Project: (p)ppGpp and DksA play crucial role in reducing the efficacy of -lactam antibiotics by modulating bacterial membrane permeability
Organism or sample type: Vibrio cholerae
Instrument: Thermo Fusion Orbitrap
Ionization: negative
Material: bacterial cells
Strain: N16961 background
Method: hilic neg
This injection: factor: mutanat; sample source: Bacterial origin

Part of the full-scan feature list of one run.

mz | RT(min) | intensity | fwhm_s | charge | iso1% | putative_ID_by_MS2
630.4853 | 1.08 | 6.5e5 | 7 | 1 | 41 |
297.2436 | 1.08 | 4.7e5 | 7 | 1 | 16 |
225.1862 | 1.08 | 4.3e5 | 9 | - | - | C14H25O2-
271.2281 | 1.08 | 4.3e5 | 9 | 1 | 18 | C16H31O3-
809.5191 | 1.08 | 4.0e5 | 5 | 1 | 50 |
365.2467 | 1.08 | 3.9e5 | 5 | - | - |
628.4696 | 1.08 | 3.6e5 | 7 | 1 | 40 |
372.2759 | 1.08 | 3.4e5 | 5 | - | - |
325.1789 | 1.08 | 3.0e5 | 5 | - | - |
393.2779 | 1.08 | 2.7e5 | 7 | - | - |
361.1875 | 1.08 | 2.5e5 | 5 | - | - |
301.1662 | 1.08 | 2.5e5 | 7 | - | - |
400.3071 | 1.08 | 2.5e5 | 7 | 1 | 27 |
213.1861 | 1.08 | 1.9e5 | 11 | - | - |
241.2174 | 1.08 | 1.8e5 | 7 | 1 | 14 |
389.0683 | 1.08 | 1.8e5 | 7 | - | - |
251.2019 | 1.08 | 1.7e5 | 7 | - | - |
408.2064 | 1.08 | 1.2e5 | 9 | 1 | 25 |
347.1716 | 1.08 | 9.9e4 | 5 | - | - |
295.2280 | 1.08 | 9.1e4 | 7 | - | - |
765.4927 | 1.08 | 8.4e4 | 7 | 1 | 46 |
277.1663 | 1.08 | 7.6e4 | 7 | - | - |
233.1548 | 1.08 | 7.5e4 | 10 | - | - |
239.2018 | 1.08 | 7.5e4 | 7 | - | - |
277.1811 | 1.08 | 7.1e4 | 9 | - | - |
656.5008 | 1.08 | 6.6e4 | 7 | - | - |
351.1944 | 1.08 | 6.3e4 | 7 | - | - |
374.2452 | 1.11 | 4.3e7 | 9 | 1 | 23 | C21H32N3O3-
434.2662 | 1.11 | 4.3e7 | 9 | 1 | 25 |
420.2506 | 1.11 | 8.2e6 | 10 | 1 | 25 |
473.2182 | 1.11 | 6.0e6 | 9 | 1 | 29 |
410.2219 | 1.11 | 1.7e6 | 10 | 1 | 21 |
293.1761 | 1.11 | 1.1e6 | 7 | 1 | 16 |
199.1704 | 1.11 | 9.7e5 | 7 | - | - |
239.0598 | 1.11 | 9.0e5 | 7 | 1 | 6 |
459.2026 | 1.11 | 8.7e5 | 9 | 1 | 24 |
137.0243 | 1.11 | 7.2e5 | 7 | 1 | 5 | C7H5O3-
197.1547 | 1.11 | 5.6e5 | 7 | - | - |
241.1810 | 1.11 | 4.5e5 | 7 | 1 | 15 |
223.0285 | 1.11 | 3.1e5 | 9 | - | - |
785.4745 | 1.11 | 2.4e5 | 10 | 1 | 54 |
449.1738 | 1.11 | 2.2e5 | 7 | 1 | 29 |
361.2600 | 1.11 | 2.2e5 | 7 | - | - |
243.1967 | 1.11 | 2.1e5 | 7 | - | - |
247.0441 | 1.11 | 1.7e5 | 9 | - | - |
240.0594 | 1.11 | 1.4e5 | 9 | - | - |
299.2593 | 1.11 | 1.2e5 | 12 | 1 | 26 |
515.2650 | 1.11 | 1.0e5 | 7 | - | - |
185.1547 | 1.11 | 8.1e4 | 12 | - | - |
211.1340 | 1.11 | 7.7e4 | 9 | - | - |
297.0473 | 1.11 | 7.4e4 | 7 | - | - |
267.1967 | 1.11 | 6.6e4 | 10 | - | - |
215.1655 | 1.14 | 3.6e5 | 7 | - | - |
171.1390 | 1.14 | 3.6e5 | 9 | - | - |
456.2030 | 1.14 | 2.8e5 | 7 | 1 | 27 |
445.1998 | 1.14 | 1.9e5 | 7 | - | - |
179.0714 | 1.14 | 1.2e5 | 7 | - | - |
575.2862 | 1.14 | 8.4e4 | 7 | - | - |
270.2080 | 1.14 | 7.6e4 | 7 | - | - |
152.0352 | 1.14 | 6.3e4 | 14 | - | - |
165.0408 | 1.17 | 6.9e5 | 7 | 1 | 3 |
157.1234 | 1.17 | 3.5e5 | 7 | 1 | 10 |
233.0464 | 1.17 | 3.2e5 | 5 | - | - |
213.1498 | 1.17 | 2.4e5 | 7 | - | - |
183.1026 | 1.17 | 2.1e5 | 7 | - | - |
374.3305 | 1.17 | 2.0e5 | 5 | - | - |
225.0621 | 1.17 | 2.0e5 | 5 | - | - |
374.1552 | 1.17 | 1.9e5 | 7 | - | - |
166.0404 | 1.17 | 7.0e4 | 9 | - | - |
241.0390 | 1.17 | 7.0e4 | 5 | - | - |
489.2134 | 1.17 | 6.9e4 | 7 | - | - |
219.0308 | 1.17 | 6.6e4 | 5 | - | - |
483.2729 | 1.20 | 8.7e5 | 7 | - | - | LPG 16:0, C22H45O9P [M-H]-
437.2405 | 1.20 | 7.0e5 | 7 | 1 | 22 |
112.9854 | 1.20 | 6.5e5 | 5 | - | - |
509.2882 | 1.20 | 3.5e5 | 7 | 1 | 26 |
253.1447 | 1.20 | 2.2e5 | 7 | - | - | C14H21O4-
162.9397 | 1.20 | 1.8e5 | 5 | - | - |
144.0453 | 1.20 | 1.6e5 | 7 | - | - |
134.8945 | 1.20 | 1.5e5 | 9 | - | - |
163.0763 | 1.20 | 1.4e5 | 7 | - | - |
197.8079 | 1.20 | 1.4e5 | 7 | - | - |
195.8107 | 1.20 | 1.1e5 | 7 | - | - |
110.9578 | 1.20 | 1.0e5 | 9 | - | - |
135.9207 | 1.20 | 9.1e4 | 7 | - | - |
143.1076 | 1.23 | 8.5e5 | 43 | - | - | C8H15O2-
481.2572 | 1.23 | 7.0e5 | 7 | 1 | 25 | LPG 16:1, C22H43O9P [M-H]-
129.0555 | 1.23 | 5.8e5 | 9 | - | - |
126.9049 | 1.23 | 1.9e5 | 9 | - | - |
146.9658 | 1.23 | 1.1e5 | 5 | - | - |
187.1339 | 1.23 | 7.1e4 | 11 | - | - |
146.0245 | 1.23 | 6.7e4 | 5 | - | - |
285.1263 | 1.26 | 1.1e5 | 7 | - | - |
688.4925 | 1.29 | 2.0e6 | 9 | 1 | 41 |
686.4769 | 1.29 | 1.5e6 | 9 | 1 | 42 |
422.3278 | 1.29 | 1.4e6 | 5 | 1 | 27 |
450.2628 | 1.29 | 1.4e6 | 5 | 1 | 23 | LPE 16:1, C21H42NO7P [M-H]-
452.2784 | 1.29 | 1.1e6 | 5 | 1 | 22 |
714.5081 | 1.29 | 1.0e6 | 9 | 1 | 44 | PE 34:2, C39H74NO8P [M-H]-
478.2940 | 1.29 | 7.0e5 | 5 | 1 | 24 | LPE 18:1, C23H46NO7P [M-H]-
